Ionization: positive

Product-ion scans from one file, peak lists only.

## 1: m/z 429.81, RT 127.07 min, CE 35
	358.62 (1000)
	341.15 (511)
	402.73 (207)
	359.84 (171)
	384.88 (135)
	349.27 (95)
	342.16 (83)
	311.22 (53)
	357.50 (45)
	429.74 (37)
	411.43 (37)
	405.10 (36)
	369.09 (34)
	385.89 (34)
	367.23 (32)
	191.89 (29)
	386.77 (29)
	420.61 (29)
	389.08 (28)
	413.34 (26)
	382.94 (25)
	343.09 (25)
	419.60 (24)
	350.26 (24)
	403.85 (24)
	384.13 (23)

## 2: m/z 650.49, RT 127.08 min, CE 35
	632.58 (1000)
	631.42 (456)
	355.11 (140)
	384.06 (125)
	606.50 (125)
	338.43 (123)
	411.94 (105)
	650.79 (95)
	402.82 (81)
	356.07 (80)
	354.06 (75)
	633.43 (74)
	401.77 (70)
	385.03 (65)
	310.19 (63)
	383.07 (51)
	394.25 (50)
	337.41 (50)
	352.98 (46)
	429.22 (44)
	640.79 (39)
	381.88 (38)
	638.86 (36)
	327.32 (35)
	607.46 (33)
	351.33 (33)
	400.67 (26)
	570.57 (25)

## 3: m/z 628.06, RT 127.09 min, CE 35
	609.66 (1000)
	627.81 (688)
	315.36 (546)
	310.19 (504)
	619.60 (448)
	313.28 (352)
	314.74 (338)
	332.85 (335)
	567.29 (330)
	553.46 (315)
	471.37 (298)
	371.34 (295)
	327.54 (287)
	370.37 (280)
	499.26 (268)
	548.42 (257)
	568.63 (251)
	618.72 (244)
	284.40 (239)
	610.71 (234)
	608.92 (226)
	467.49 (219)
	480.34 (217)
	515.13 (204)
	347.15 (199)
	308.44 (196)
	614.18 (191)
	369.30 (189)

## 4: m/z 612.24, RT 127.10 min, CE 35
	357.14 (1000)
	594.46 (996)
	593.60 (909)
	355.26 (821)
	372.86 (798)
	356.20 (661)
	542.08 (645)
	555.70 (572)
	314.26 (502)
	568.40 (463)
	310.28 (432)
	596.33 (410)
	592.52 (406)
	316.98 (391)
	610.52 (391)
	483.31 (345)
	315.66 (337)
	329.14 (308)
	327.50 (303)
	586.11 (292)
	391.13 (272)
	370.61 (268)
	572.38 (266)
	595.68 (264)
	549.58 (259)
	540.90 (253)
	373.52 (244)
	344.66 (243)

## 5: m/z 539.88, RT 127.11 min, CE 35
	521.34 (1000)
	539.57 (868)
	522.31 (558)
	311.31 (539)
	328.84 (534)
	328.09 (456)
	309.84 (437)
	523.27 (395)
	531.21 (394)
	498.38 (307)
	483.31 (284)
	327.19 (275)
	497.14 (247)
	511.23 (237)
	457.67 (237)
	283.59 (215)
	528.91 (212)
	427.33 (207)
	501.04 (195)
	537.04 (194)
	419.89 (193)
	495.22 (193)
	466.37 (173)
	460.43 (162)
	514.77 (157)
	530.08 (149)
	496.28 (147)
	513.63 (146)

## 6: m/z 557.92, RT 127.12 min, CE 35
	542.06 (1000)
	557.82 (742)
	540.38 (412)
	501.32 (392)
	539.44 (379)
	313.14 (365)
	443.17 (269)
	548.93 (236)
	543.16 (235)
	502.30 (227)
	551.39 (220)
	537.19 (204)
	481.23 (168)
	513.60 (164)
	518.91 (156)
	555.79 (153)
	485.22 (141)
	467.89 (127)
	477.54 (127)
	483.24 (105)
	482.32 (104)
	245.00 (104)
	486.30 (96)
	499.02 (94)
	430.10 (91)
	512.50 (91)
	335.13 (89)
	261.94 (88)

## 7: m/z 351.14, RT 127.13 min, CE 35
	240.91 (1000)
	258.76 (992)
	305.12 (375)
	222.95 (344)
	287.18 (279)
	276.74 (253)
	237.99 (229)
	273.70 (217)
	227.82 (172)
	241.82 (118)
	255.95 (105)
	303.16 (91)
	285.34 (88)
	351.10 (86)
	305.98 (84)
	279.14 (84)
	259.82 (82)
	310.27 (71)
	287.91 (71)
	304.40 (71)
	269.76 (70)
	322.87 (70)
	322.01 (68)
	256.86 (64)
	291.44 (56)
	275.81 (54)
	209.89 (54)
	296.88 (51)

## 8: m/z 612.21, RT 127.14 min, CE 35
	355.21 (1000)
	357.14 (659)
	593.49 (637)
	554.15 (410)
	356.13 (348)
	568.53 (337)
	610.40 (328)
	594.56 (324)
	600.50 (303)
	483.49 (254)
	391.31 (242)
	373.40 (238)
	392.29 (227)
	354.33 (211)
	596.42 (208)
	555.61 (203)
	372.65 (189)
	390.07 (188)
	602.62 (172)
	287.14 (161)
	548.44 (159)
	516.28 (151)
	299.10 (144)
	537.97 (142)
	310.04 (141)
	523.40 (139)
	441.45 (137)
	307.47 (137)

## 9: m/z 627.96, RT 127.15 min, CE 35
	315.16 (1000)
	609.23 (917)
	610.30 (566)
	553.32 (473)
	583.29 (355)
	327.62 (286)
	628.18 (283)
	471.24 (275)
	499.14 (257)
	469.25 (255)
	555.82 (235)
	600.05 (227)
	310.30 (222)
	485.89 (219)
	371.17 (216)
	556.64 (212)
	572.58 (192)
	332.76 (178)
	548.24 (176)
	313.14 (175)
	489.64 (172)
	612.57 (169)
	314.18 (166)
	537.29 (156)
	259.03 (154)
	311.22 (154)
	584.28 (153)
	519.95 (143)

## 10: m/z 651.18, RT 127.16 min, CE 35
	632.57 (1000)
	633.54 (406)
	411.84 (159)
	338.39 (143)
	384.12 (99)
	606.36 (92)
	355.97 (91)
	310.18 (86)
	327.48 (83)
	651.27 (82)
	385.01 (75)
	412.88 (68)
	337.58 (68)
	355.09 (63)
	335.28 (62)
	607.49 (62)
	336.40 (61)
	354.10 (58)
	401.86 (57)
	400.77 (57)
	311.23 (53)
	429.68 (52)
	402.93 (49)
	394.15 (46)
	353.04 (45)
	395.28 (44)
	538.42 (42)
	636.97 (41)

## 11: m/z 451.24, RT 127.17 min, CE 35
	427.91 (1000)
	410.19 (784)
	427.24 (281)
	451.06 (182)
	426.31 (110)
	445.21 (90)
	444.14 (86)
	380.10 (67)
	432.84 (59)
	398.01 (55)
	387.02 (46)
	335.33 (44)
	430.42 (39)
	341.91 (36)
	436.13 (34)
	424.78 (32)
	433.47 (30)
	388.20 (29)
	330.91 (29)
	405.13 (26)
	379.34 (25)
	323.94 (24)
	445.92 (24)
	435.09 (24)
	443.17 (23)
	415.45 (23)
	390.75 (21)
	321.33 (20)

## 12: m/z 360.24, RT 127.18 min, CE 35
	356.38 (1000)
	289.96 (902)
	360.06 (875)
	342.27 (788)
	348.30 (641)
	357.06 (630)
	339.68 (598)
	319.02 (593)
	288.93 (572)
	287.98 (499)
	317.02 (387)
	341.32 (359)
	271.19 (358)
	272.16 (347)
	354.69 (313)
	277.21 (299)
	295.89 (273)
	318.01 (264)
	358.09 (233)
	343.84 (228)
	335.37 (226)
	333.25 (224)
	336.27 (221)
	286.92 (211)
	344.61 (196)
	278.13 (196)
	349.64 (182)
	316.05 (174)

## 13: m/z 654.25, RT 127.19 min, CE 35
	639.07 (1000)
	636.44 (564)
	637.37 (502)
	541.24 (382)
	654.23 (369)
	638.26 (334)
	635.34 (311)
	542.39 (189)
	540.49 (171)
	597.39 (164)
	398.35 (136)
	397.33 (135)
	323.20 (125)
	429.10 (122)
	340.48 (111)
	526.05 (110)
	588.54 (110)
	644.68 (108)
	560.21 (108)
	645.88 (103)
	312.80 (100)
	649.16 (93)
	579.15 (92)
	528.66 (91)
	647.50 (87)
	527.55 (84)
	610.40 (84)
	333.91 (82)

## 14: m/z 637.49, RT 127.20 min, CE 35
	525.25 (1000)
	581.31 (92)

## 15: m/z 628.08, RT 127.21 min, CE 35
	310.15 (1000)
	315.23 (990)
	626.46 (906)
	608.79 (761)
	619.03 (761)
	415.19 (756)
	610.46 (711)
	313.15 (577)
	583.16 (556)
	332.62 (488)
	609.47 (450)
	553.31 (419)
	571.98 (412)
	327.74 (401)
	615.39 (394)
	625.71 (390)
	369.22 (372)
	499.40 (356)
	500.43 (356)
	586.74 (350)
	548.42 (348)
	613.09 (341)
	390.19 (323)
	517.47 (319)
	371.27 (304)
	538.64 (302)
	388.37 (287)
	568.51 (280)

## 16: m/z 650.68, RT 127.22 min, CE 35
	632.49 (1000)
	633.55 (248)
	384.15 (142)
	650.46 (136)
	401.92 (114)
	384.99 (112)
	411.79 (112)
	606.41 (107)
	607.47 (101)
	338.24 (86)
	355.97 (81)
	354.91 (76)
	310.18 (73)
	327.56 (73)
	394.41 (51)
	522.50 (51)
	354.13 (47)
	382.06 (45)
	429.52 (41)
	595.48 (40)
	640.62 (37)
	531.27 (35)
	401.31 (35)
	634.67 (35)
	636.21 (34)
	416.79 (33)
	641.55 (33)
	403.05 (32)

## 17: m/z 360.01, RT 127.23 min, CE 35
	341.35 (1000)
	288.95 (369)
	356.27 (344)
	356.91 (326)
	287.96 (252)
	286.93 (214)
	317.16 (211)
	347.88 (177)
	289.98 (156)
	318.29 (125)
	334.82 (117)
	360.07 (103)
	299.15 (95)
	335.87 (91)
	270.90 (88)
	277.17 (87)
	272.06 (87)
	342.17 (85)
	296.16 (79)
	355.35 (68)
	347.23 (68)
	285.71 (60)
	348.56 (58)
	343.31 (57)
	344.03 (55)
	332.16 (54)
	269.11 (54)
	270.02 (53)

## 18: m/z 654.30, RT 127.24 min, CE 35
	639.06 (1000)
	637.82 (614)
	636.93 (605)
	541.24 (225)
	636.03 (218)
	341.59 (193)
	398.35 (187)
	313.22 (156)
	387.11 (150)
	323.42 (149)
	416.29 (147)
	594.30 (132)
	586.08 (126)
	587.20 (123)
	513.05 (119)
	415.15 (118)
	397.23 (115)
	526.49 (115)
	579.73 (114)
	432.91 (110)
	646.31 (102)
	609.62 (101)
	640.14 (100)
	418.88 (96)
	504.41 (94)
	598.63 (91)
	574.47 (91)
	413.42 (91)

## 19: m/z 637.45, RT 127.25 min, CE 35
	525.26 (1000)
	581.25 (95)

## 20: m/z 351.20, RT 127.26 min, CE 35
	258.69 (1000)
	240.72 (954)
	305.06 (553)
	222.90 (393)
	287.09 (348)
	310.19 (321)
	276.54 (281)
	273.72 (267)
	241.78 (251)
	259.76 (215)
	238.05 (215)
	227.75 (184)
	327.73 (156)
	255.86 (152)
	277.45 (135)
	291.34 (122)
	307.21 (116)
	322.78 (115)
	305.96 (110)
	285.13 (100)
	351.07 (100)
	274.84 (99)
	303.02 (88)
	279.01 (76)
	269.88 (75)
	237.02 (72)
	272.64 (60)
	292.79 (59)

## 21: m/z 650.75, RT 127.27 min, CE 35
	632.48 (1000)
	633.54 (279)
	385.10 (196)
	606.49 (163)
	402.86 (134)
	384.21 (127)
	607.49 (122)
	401.77 (97)
	310.06 (97)
	411.53 (88)
	327.79 (84)
	356.06 (80)
	338.31 (74)
	354.94 (64)
	595.31 (60)
	624.32 (56)
	312.72 (51)
	412.16 (51)
	429.45 (47)
	383.30 (43)
	430.64 (43)
	412.92 (43)
	635.45 (41)
	579.17 (39)
	538.43 (39)
	640.90 (37)
	394.57 (34)
	366.31 (34)

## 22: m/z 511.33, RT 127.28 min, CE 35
	455.10 (1000)
	511.10 (817)
	472.91 (815)
	493.38 (692)
	438.15 (461)
	437.20 (453)
	473.87 (310)
	456.20 (296)
	312.81 (265)
	431.43 (203)
	419.24 (201)
	500.00 (189)
	310.58 (186)
	469.90 (184)
	295.43 (174)
	501.76 (172)
	446.98 (169)
	490.83 (157)
	492.39 (157)
	500.91 (156)
	449.06 (155)
	454.15 (149)
	487.56 (148)
	483.16 (141)
	485.48 (141)
	385.08 (141)
	466.23 (136)
	453.19 (128)

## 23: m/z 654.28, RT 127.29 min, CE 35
	638.98 (1000)
	637.78 (394)
	636.39 (342)
	654.00 (340)
	635.29 (284)
	574.61 (281)
	313.23 (272)
	397.36 (189)
	541.41 (178)
	340.81 (171)
	398.41 (156)
	597.44 (151)
	579.89 (144)
	310.46 (121)
	415.35 (112)
	588.36 (106)
	538.70 (103)
	609.53 (94)
	386.06 (94)
	387.57 (94)
	416.20 (78)
	528.36 (78)
	331.56 (78)
	627.77 (77)
	627.07 (77)
	520.61 (76)
	429.30 (76)
	542.41 (74)

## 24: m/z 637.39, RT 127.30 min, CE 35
	525.30 (1000)
	581.32 (90)

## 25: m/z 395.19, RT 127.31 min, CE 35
	354.22 (1000)
	394.79 (394)
	353.11 (270)
	377.18 (258)
	313.05 (237)
	381.22 (160)
	335.12 (144)
	325.11 (137)
	386.04 (136)
	392.18 (134)
	371.66 (131)
	337.21 (128)
	351.23 (115)
	369.13 (110)
	387.80 (104)
	391.13 (97)
	390.11 (97)
	379.31 (95)
	286.10 (94)
	309.12 (94)
	389.32 (87)
	324.12 (83)
	375.03 (81)
	281.99 (80)
	339.12 (80)
	378.35 (79)
	385.33 (78)
	330.46 (72)

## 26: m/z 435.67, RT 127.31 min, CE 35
	411.62 (1000)
	429.77 (820)
	412.24 (451)
	426.14 (289)
	424.14 (286)
	394.30 (273)
	430.91 (271)
	418.34 (261)
	428.96 (237)
	433.21 (219)
	178.91 (216)
	417.21 (216)
	413.01 (209)
	427.83 (200)
	435.96 (199)
	353.23 (186)
	371.01 (150)
	393.68 (130)
	292.33 (121)
	364.98 (115)
	355.17 (115)
	311.28 (107)
	294.18 (106)
	361.40 (97)
	356.23 (96)
	373.29 (95)
	313.10 (91)
	409.37 (91)

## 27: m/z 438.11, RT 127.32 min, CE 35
	414.85 (1000)
	397.23 (565)
	367.34 (373)
	432.88 (373)
	420.27 (289)
	385.02 (248)
	384.18 (246)
	310.25 (241)
	366.23 (219)
	274.13 (201)
	438.27 (187)
	396.42 (160)
	275.20 (153)
	355.10 (153)
	431.94 (141)
	419.36 (136)
	260.10 (134)
	316.28 (126)
	327.20 (123)
	430.73 (99)
	395.22 (98)
	402.63 (97)
	426.15 (91)
	374.23 (90)
	412.99 (89)
	429.24 (85)
	423.32 (83)
	417.39 (80)

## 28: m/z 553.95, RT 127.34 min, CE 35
	535.37 (1000)
	311.32 (952)
	554.15 (617)
	427.04 (525)
	536.34 (504)
	328.87 (494)
	328.21 (457)
	314.94 (424)
	327.36 (394)
	313.08 (387)
	310.30 (340)
	488.24 (324)
	368.21 (315)
	363.31 (293)
	399.21 (281)
	476.38 (276)
	482.60 (276)
	297.18 (240)
	473.15 (230)
	295.16 (227)
	509.22 (218)
	515.70 (213)
	314.03 (211)
	542.44 (211)
	525.42 (194)
	527.16 (193)
	416.68 (190)
	530.97 (189)

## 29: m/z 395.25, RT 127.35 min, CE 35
	354.25 (1000)
	394.99 (163)
	313.11 (162)
	392.59 (98)
	391.03 (93)
	377.20 (89)
	370.99 (84)
	335.35 (81)
	352.92 (76)
	339.00 (74)
	378.07 (68)
	366.39 (68)
	309.30 (57)
	389.11 (55)
	371.73 (54)
	378.97 (50)
	311.23 (48)
	383.31 (45)
	279.19 (45)
	385.91 (45)
	323.35 (43)
	390.12 (43)
	374.45 (43)
	333.93 (42)
	283.13 (41)
	321.41 (40)
	281.97 (38)
	319.20 (37)

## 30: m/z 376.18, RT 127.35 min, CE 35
	313.28 (1000)
	360.24 (920)
	314.27 (574)
	330.62 (309)
	332.02 (265)
	310.18 (249)
	335.07 (228)
	358.19 (225)
	371.03 (194)
	311.34 (186)
	355.14 (183)
	364.14 (179)
	373.14 (173)
	331.39 (152)
	292.07 (142)
	361.44 (141)
	334.14 (140)
	348.13 (138)
	357.20 (122)
	282.03 (117)
	356.42 (116)
	296.47 (112)
	308.15 (111)
	362.22 (111)
	333.20 (109)
	338.15 (107)
	352.86 (107)
	372.19 (106)

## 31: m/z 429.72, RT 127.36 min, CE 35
	358.73 (1000)
	341.11 (562)
	384.90 (549)
	311.22 (528)
	402.88 (327)
	357.90 (218)
	367.12 (185)
	359.81 (166)
	310.27 (162)
	402.21 (144)
	349.13 (115)
	411.26 (113)
	373.26 (112)
	429.94 (95)
	365.24 (90)
	400.91 (85)
	312.65 (85)
	386.02 (81)
	419.59 (78)
	404.05 (77)
	387.95 (67)
	342.09 (67)
	366.10 (66)
	343.04 (61)
	371.11 (57)
	384.10 (56)
	388.75 (54)
	309.32 (52)

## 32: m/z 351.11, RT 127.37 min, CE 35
	240.78 (1000)
	258.83 (985)
	310.21 (758)
	304.85 (555)
	223.00 (419)
	259.72 (393)
	287.20 (307)
	241.88 (265)
	327.89 (261)
	276.71 (238)
	238.02 (237)
	274.08 (226)
	327.13 (201)
	277.83 (139)
	279.10 (137)
	322.87 (137)
	255.90 (127)
	227.68 (120)
	295.29 (107)
	303.00 (97)
	273.04 (94)
	258.13 (94)
	223.99 (91)
	285.18 (84)
	309.22 (80)
	237.06 (77)
	338.62 (73)
	291.08 (72)

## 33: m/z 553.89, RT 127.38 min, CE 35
	311.26 (1000)
	535.45 (982)
	512.07 (747)
	310.17 (660)
	314.98 (643)
	297.28 (640)
	553.77 (633)
	327.95 (617)
	328.84 (616)
	529.84 (583)
	313.18 (527)
	482.95 (498)
	536.28 (460)
	544.87 (436)
	313.88 (431)
	495.99 (431)
	525.04 (426)
	509.33 (376)
	368.17 (362)
	545.77 (319)
	483.96 (310)
	526.74 (302)
	441.03 (274)
	440.04 (260)
	510.21 (257)
	498.59 (257)
	296.53 (242)
	538.12 (242)

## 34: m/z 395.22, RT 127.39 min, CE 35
	354.15 (1000)
	395.16 (321)
	352.93 (235)
	313.10 (212)
	377.27 (148)
	324.71 (148)
	309.19 (124)
	331.14 (117)
	370.57 (116)
	388.94 (116)
	310.26 (109)
	335.39 (109)
	383.12 (100)
	339.02 (96)
	323.17 (96)
	369.04 (94)
	392.02 (93)
	387.09 (92)
	391.23 (91)
	319.25 (82)
	381.07 (81)
	376.35 (79)
	325.74 (75)
	350.33 (71)
	342.94 (67)
	351.15 (66)
	389.95 (65)
	250.97 (65)

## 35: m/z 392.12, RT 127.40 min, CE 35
	315.11 (1000)
	391.92 (513)
	368.97 (433)
	154.84 (415)
	316.25 (414)
	386.88 (403)
	389.16 (319)
	307.61 (319)
	388.26 (265)
	374.10 (263)
	368.15 (250)
	278.03 (250)
	386.09 (236)
	367.32 (226)
	329.40 (223)
	346.79 (203)
	279.22 (202)
	390.15 (201)
	363.35 (197)
	325.62 (197)
	379.26 (192)
	148.87 (191)
	348.17 (188)
	372.23 (185)
	323.64 (181)
	281.92 (177)
	350.34 (177)
	383.08 (177)

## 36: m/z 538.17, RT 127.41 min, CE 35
	520.00 (1000)
	282.16 (799)
	299.86 (490)
	281.18 (379)
	298.86 (321)
	256.32 (317)
	520.96 (276)
	519.28 (135)
	300.88 (105)
	310.18 (94)
	283.12 (83)
	298.19 (73)
	327.75 (72)
	538.03 (61)
	417.08 (43)
	416.06 (39)
	528.75 (39)
	414.94 (38)
	496.33 (38)
	247.30 (35)
	326.90 (35)
	514.38 (33)
	523.30 (32)
	528.10 (30)
	309.46 (30)
	522.00 (27)
	221.02 (27)
	465.38 (26)

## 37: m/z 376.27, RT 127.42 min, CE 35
	314.19 (1000)
	360.11 (450)
	331.96 (326)
	310.14 (284)
	353.02 (276)
	367.10 (272)
	313.04 (243)
	364.18 (202)
	294.16 (198)
	370.97 (192)
	358.01 (177)
	373.38 (176)
	292.17 (167)
	359.17 (158)
	352.06 (155)
	355.39 (153)
	225.95 (124)
	356.26 (122)
	307.98 (120)
	331.10 (119)
	365.94 (116)
	368.07 (114)
	333.07 (114)
	322.22 (110)
	337.79 (107)
	316.99 (105)
	281.87 (98)
	334.30 (97)

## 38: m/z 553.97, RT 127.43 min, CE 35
	311.21 (1000)
	328.88 (996)
	313.55 (958)
	535.21 (808)
	314.93 (709)
	536.35 (509)
	297.15 (426)
	328.06 (425)
	544.07 (413)
	296.11 (387)
	529.71 (351)
	527.99 (346)
	553.83 (336)
	368.23 (334)
	509.57 (324)
	309.52 (288)
	363.16 (282)
	494.40 (265)
	474.52 (236)
	495.57 (233)
	487.14 (226)
	526.57 (220)
	525.02 (217)
	298.22 (207)
	426.59 (198)
	310.24 (197)
	493.25 (193)
	385.40 (192)

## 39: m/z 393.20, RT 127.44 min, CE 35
	337.02 (1000)
	393.01 (181)
	154.74 (134)
	378.82 (112)
	370.09 (103)
	352.15 (98)
	389.36 (94)
	381.51 (88)
	388.00 (79)
	339.98 (65)
	375.15 (63)
	373.18 (62)
	390.15 (61)
	383.95 (61)
	391.17 (54)
	369.04 (48)
	317.17 (46)
	281.30 (46)
	387.16 (44)
	333.84 (41)
	310.51 (40)
	323.02 (39)
	376.60 (39)
	334.93 (38)
	320.94 (38)
	299.27 (36)
	349.13 (35)
	309.60 (35)

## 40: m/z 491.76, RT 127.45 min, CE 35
	473.30 (1000)
	474.21 (947)
	427.25 (850)
	491.94 (803)
	482.98 (574)
	403.16 (572)
	428.26 (572)
	471.38 (549)
	451.14 (535)
	398.83 (475)
	447.31 (441)
	364.95 (425)
	435.05 (413)
	433.03 (376)
	178.99 (359)
	450.44 (346)
	420.69 (334)
	336.93 (329)
	310.15 (317)
	479.81 (316)
	402.40 (315)
	449.48 (290)
	313.21 (290)
	425.12 (287)
	418.98 (270)
	466.66 (260)
	363.25 (258)
	488.70 (250)

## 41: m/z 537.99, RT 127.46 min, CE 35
	519.86 (1000)
	282.22 (644)
	299.78 (365)
	256.34 (345)
	298.98 (306)
	281.18 (299)
	520.96 (200)
	300.84 (109)
	416.14 (82)
	298.21 (82)
	283.06 (78)
	522.08 (50)
	327.12 (41)
	496.23 (39)
	417.14 (35)
	527.64 (35)
	310.19 (31)
	247.17 (28)
	513.39 (27)
	415.00 (27)
	265.23 (27)
	514.10 (25)
	538.02 (24)
	312.92 (23)
	359.76 (22)
	512.25 (21)
	475.04 (21)

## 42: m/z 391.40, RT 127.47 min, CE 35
	315.10 (1000)
	387.70 (206)
	148.90 (201)
	388.73 (170)
	363.10 (155)
	335.25 (132)
	373.06 (130)
	370.54 (129)
	332.47 (105)
	379.53 (104)
	188.98 (96)
	334.02 (94)
	172.98 (94)
	349.82 (93)
	382.53 (92)
	378.71 (91)
	312.04 (84)
	381.52 (83)
	318.89 (82)
	346.90 (78)
	374.03 (77)
	307.78 (76)
	263.51 (76)
	353.11 (74)
	336.30 (72)
	309.07 (72)
	366.24 (71)
	347.82 (70)

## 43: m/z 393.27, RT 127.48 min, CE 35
	337.09 (1000)
	393.00 (163)
	390.21 (144)
	154.80 (120)
	369.82 (107)
	352.23 (101)
	375.28 (95)
	387.98 (69)
	374.61 (65)
	383.75 (65)
	386.77 (63)
	349.97 (57)
	317.05 (55)
	324.08 (54)
	381.13 (53)
	381.98 (52)
	282.84 (51)
	326.11 (49)
	373.33 (48)
	353.84 (47)
	314.05 (47)
	379.18 (46)
	351.15 (46)
	372.47 (44)
	321.95 (44)
	388.82 (40)
	337.92 (40)
	279.09 (38)

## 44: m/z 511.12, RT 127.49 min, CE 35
	493.33 (1000)
	469.20 (626)
	492.37 (619)
	472.67 (577)
	511.02 (577)
	455.25 (498)
	256.28 (408)
	437.21 (401)
	311.26 (327)
	431.34 (324)
	470.23 (272)
	501.61 (271)
	430.45 (264)
	295.24 (263)
	500.82 (263)
	486.97 (255)
	313.00 (245)
	383.92 (230)
	385.07 (223)
	310.18 (214)
	452.26 (202)
	383.25 (185)
	487.93 (183)
	499.72 (164)
	456.12 (161)
	467.08 (158)
	439.23 (156)
	438.26 (151)

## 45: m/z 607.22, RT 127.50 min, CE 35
	386.89 (1000)
	369.13 (512)
	312.85 (479)
	368.43 (415)
	295.24 (320)
	607.02 (303)
	351.27 (265)
	595.83 (242)
	404.22 (189)
	589.33 (171)
	386.07 (138)
	498.12 (134)
	562.66 (127)
	561.53 (127)
	310.12 (121)
	587.31 (117)
	583.28 (117)
	604.98 (117)
	590.79 (107)
	583.93 (104)
	385.00 (100)
	596.77 (99)
	532.54 (96)
	514.08 (94)
	387.84 (88)
	370.07 (88)
	588.42 (84)
	493.11 (81)

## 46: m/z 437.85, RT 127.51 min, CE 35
	415.00 (1000)
	397.22 (599)
	367.17 (465)
	309.88 (439)
	366.07 (427)
	419.36 (375)
	413.82 (375)
	384.85 (366)
	431.78 (328)
	432.82 (311)
	420.24 (273)
	327.01 (235)
	438.07 (232)
	383.82 (200)
	418.51 (199)
	410.00 (179)
	396.22 (167)
	283.26 (159)
	412.22 (148)
	402.69 (146)
	434.95 (145)
	426.18 (133)
	260.14 (132)
	328.03 (130)
	311.32 (129)
	429.00 (110)
	399.06 (108)
	421.22 (106)

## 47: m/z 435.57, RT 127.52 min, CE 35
	411.98 (1000)
	394.25 (492)
	431.00 (480)
	413.05 (441)
	178.92 (354)
	429.99 (273)
	391.21 (264)
	429.37 (255)
	426.94 (247)
	395.25 (205)
	418.25 (194)
	415.19 (188)
	417.39 (139)
	356.25 (131)
	196.80 (125)
	424.36 (123)
	432.48 (123)
	411.08 (115)
	393.26 (112)
	406.94 (110)
	423.24 (110)
	379.09 (108)
	370.43 (96)
	428.02 (93)
	425.97 (91)
	362.70 (82)
	376.88 (78)
	435.75 (73)

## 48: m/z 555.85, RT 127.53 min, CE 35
	372.02 (1000)
	371.04 (534)
	537.22 (460)
	500.32 (241)
	538.19 (187)
	475.26 (111)
	514.35 (102)
	356.25 (99)
	545.97 (96)
	481.04 (86)
	355.08 (83)
	499.19 (77)
	316.81 (65)
	299.14 (62)
	442.24 (62)
	531.60 (61)
	544.74 (61)
	495.38 (59)
	556.18 (55)
	298.23 (53)
	367.98 (50)
	535.92 (50)
	282.03 (49)
	541.10 (49)
	310.13 (49)
	482.13 (48)
	427.31 (48)
	479.11 (45)

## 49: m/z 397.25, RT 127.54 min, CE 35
	355.30 (1000)
	397.17 (903)
	310.04 (801)
	356.15 (791)
	353.26 (671)
	379.49 (630)
	385.22 (608)
	327.06 (594)
	376.72 (571)
	337.35 (559)
	324.93 (474)
	354.35 (471)
	388.06 (457)
	378.68 (440)
	303.14 (417)
	328.09 (412)
	311.06 (379)
	386.97 (348)
	338.50 (344)
	370.29 (331)
	392.98 (297)
	357.48 (293)
	339.27 (277)
	308.68 (262)
	380.80 (252)
	382.08 (234)
	340.91 (226)
	373.52 (224)

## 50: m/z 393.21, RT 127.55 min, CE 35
	337.01 (1000)
	393.00 (255)
	154.77 (173)
	352.19 (149)
	387.94 (138)
	390.11 (136)
	381.36 (129)
	336.17 (114)
	370.02 (107)
	375.10 (102)
	383.81 (97)
	387.11 (85)
	317.31 (80)
	328.98 (80)
	378.96 (76)
	311.40 (61)
	365.88 (57)
	391.41 (57)
	324.96 (56)
	322.23 (56)
	351.23 (55)
	364.55 (48)
	374.33 (47)
	334.37 (46)
	319.12 (44)
	349.25 (44)
	316.44 (43)
	347.40 (43)

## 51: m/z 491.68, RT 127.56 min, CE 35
	473.38 (1000)
	428.31 (917)
	450.87 (723)
	435.37 (619)
	471.40 (562)
	427.24 (552)
	474.21 (521)
	403.26 (479)
	448.34 (449)
	266.81 (445)
	450.24 (423)
	481.19 (392)
	431.95 (389)
	483.19 (386)
	310.22 (374)
	379.09 (352)
	364.75 (330)
	482.30 (298)
	488.79 (295)
	476.37 (287)
	433.33 (287)
	401.45 (283)
	468.54 (281)
	421.13 (275)
	475.39 (271)
	429.28 (266)
	423.35 (241)
	436.41 (240)
